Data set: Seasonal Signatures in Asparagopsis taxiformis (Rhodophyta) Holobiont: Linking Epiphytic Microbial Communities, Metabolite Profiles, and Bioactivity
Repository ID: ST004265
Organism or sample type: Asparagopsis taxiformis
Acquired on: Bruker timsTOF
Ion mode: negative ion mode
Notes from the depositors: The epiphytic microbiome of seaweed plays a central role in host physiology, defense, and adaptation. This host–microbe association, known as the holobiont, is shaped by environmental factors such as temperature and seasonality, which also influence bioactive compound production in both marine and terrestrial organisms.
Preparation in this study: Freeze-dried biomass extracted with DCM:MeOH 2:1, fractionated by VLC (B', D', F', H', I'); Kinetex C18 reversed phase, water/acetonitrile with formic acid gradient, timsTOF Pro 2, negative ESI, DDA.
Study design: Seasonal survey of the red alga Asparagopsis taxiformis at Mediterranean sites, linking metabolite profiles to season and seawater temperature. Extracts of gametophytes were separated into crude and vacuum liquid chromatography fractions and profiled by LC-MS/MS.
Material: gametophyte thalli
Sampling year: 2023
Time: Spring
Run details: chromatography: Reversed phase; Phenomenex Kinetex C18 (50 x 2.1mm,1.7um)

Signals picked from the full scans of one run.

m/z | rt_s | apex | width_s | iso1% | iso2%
516.288 | 540 | 3.6e3 | 35 | - | -
889.418 | 540 | 3.6e3 | 7 | - | -
887.420 | 540 | 3.4e3 | 7 | - | -
496.282 | 542 | 1.5e3 | 32 | - | -
293.249 | 542 | 1.2e3 | 11 | - | -
411.169 | 544 | 2.9e3 | 40 | - | -
590.409 | 544 | 2.9e3 | 15 | - | -
811.466 | 545 | 3.5e3 | 11 | - | -
666.302 | 545 | 2.1e3 | 38 | - | -
476.276 | 545 | 2.0e3 | 37 | - | -
489.190 | 545 | 1.7e3 | 57 | - | -
947.324 | 547 | 3.2e3 | 9 | - | -
489.301 | 547 | 1.9e3 | 7 | - | -
477.358 | 549 | 3.4e3 | 7 | - | -
587.453 | 549 | 3.3e3 | 7 | - | -
689.520 | 549 | 2.2e3 | 11 | - | -
613.892 | 551 | 1.8e3 | 7 | - | -
667.306 | 551 | 1.4e3 | 7 | - | -
126.922 | 553 | 3.2e3 | 11 | - | -
496.362 | 553 | 2.9e3 | 11 | - | -
869.507 | 553 | 2.5e3 | 9 | - | -
124.924 | 553 | 2.5e3 | 13 | - | -
541.834 | 553 | 2.5e3 | 24 | - | -
122.970 | 553 | 1.9e3 | 54 | - | -
668.318 | 553 | 1.2e3 | 22 | - | -
620.419 | 555 | 3.0e3 | 13 | - | -
487.191 | 555 | 1.6e3 | 48 | - | -
410.266 | 557 | 2.8e3 | 51 | - | -
863.395 | 560 | 1.5e3 | 8 | - | -
713.437 | 562 | 2.3e3 | 15 | - | -
443.142 | 562 | 1.5e3 | 34 | - | -
494.348 | 564 | 3.7e3 | 11 | - | -
619.445 | 564 | 3.5e3 | 15 | - | -
911.380 | 564 | 2.1e3 | 13 | 68 | -
555.390 | 566 | 2.3e3 | 11 | - | -
671.392 | 566 | 1.9e3 | 9 | - | -
653.427 | 568 | 3.1e3 | 28 | - | -
532.364 | 568 | 1.6e3 | 8 | - | -
603.431 | 570 | 4.0e3 | 15 | - | -
317.248 | 570 | 3.2e3 | 9 | - | -
282.280 | 570 | 2.1e3 | 11 | - | -
236.106 | 570 | 1.6e3 | 106 | - | -
297.280 | 572 | 3.4e3 | 13 | - | -
691.456 | 572 | 2.9e3 | 7 | - | -
555.850 | 572 | 2.6e3 | 20 | - | -
507.387 | 572 | 2.4e3 | 11 | - | -
652.286 | 572 | 1.9e3 | 9 | - | -
701.443 | 572 | 1.8e3 | 17 | - | -
646.472 | 574 | 3.5e3 | 7 | - | -
632.456 | 574 | 2.6e3 | 15 | - | -
720.294 | 575 | 3.8e3 | 13 | - | -
328.285 | 575 | 2.0e3 | 9 | - | -
614.446 | 577 | 3.4e3 | 9 | - | -
817.498 | 577 | 3.0e3 | 9 | - | -
510.263 | 577 | 2.7e3 | 122 | - | -
588.433 | 579 | 1.6e3 | 30 | - | -
654.430 | 579 | 1.5e3 | 17 | - | -
717.470 | 579 | 1.2e3 | 11 | - | -
721.502 | 581 | 2.8e3 | 9 | - | -
817.510 | 583 | 3.7e3 | 8 | - | -
381.373 | 583 | 2.2e3 | 26 | - | -
523.394 | 585 | 3.4e3 | 75 | - | -
481.302 | 585 | 2.7e3 | 107 | - | -
221.155 | 585 | 1.9e3 | 133 | - | -
138.940 | 585 | 1.3e3 | 9 | - | -
343.268 | 585 | 1.3e3 | 11 | - | -
421.281 | 587 | 1.6e3 | 63 | - | -
345.016 | 588 | 2.5e3 | 13 | - | -
305.003 | 588 | 2.4e3 | 13 | - | -
678.277 | 588 | 2.1e3 | 14 | - | -
488.257 | 590 | 3.4e3 | 11 | - | -
666.301 | 590 | 2.9e3 | 20 | - | -
642.476 | 590 | 2.7e3 | 11 | - | -
536.294 | 590 | 2.4e3 | 11 | - | -
677.280 | 590 | 1.7e3 | 11 | - | -
435.296 | 590 | 1.5e3 | 58 | - | -
228.833 | 592 | 3.6e3 | 151 | - | -
612.271 | 592 | 3.5e3 | 11 | - | -
587.435 | 592 | 2.9e3 | 16 | - | -
569.866 | 592 | 2.4e3 | 24 | - | -
282.280 | 592 | 2.0e3 | 33 | - | -
230.831 | 592 | 1.6e3 | 63 | - | -
843.508 | 594 | 2.4e3 | 13 | - | -
693.470 | 594 | 2.3e3 | 9 | - | -
511.260 | 594 | 1.9e3 | 112 | - | -
668.492 | 596 | 3.0e3 | 7 | - | -
489.259 | 596 | 1.7e3 | 28 | - | -
383.316 | 599 | 3.0e3 | 9 | - | -
555.267 | 599 | 3.0e3 | 124 | 49 | -
720.319 | 599 | 1.9e3 | 24 | - | -
761.459 | 599 | 1.8e3 | 9 | - | -
630.476 | 601 | 3.5e3 | 11 | - | -
480.953 | 601 | 3.5e3 | 9 | - | -
536.157 | 601 | 3.0e3 | 9 | - | -
619.422 | 601 | 1.7e3 | 9 | - | -
527.395 | 603 | 3.4e3 | 8 | - | -
803.449 | 605 | 3.6e3 | 8 | - | -
745.501 | 605 | 3.1e3 | 15 | 45 | -
965.427 | 605 | 1.8e3 | 23 | - | -
352.205 | 605 | 1.4e3 | 41 | - | -
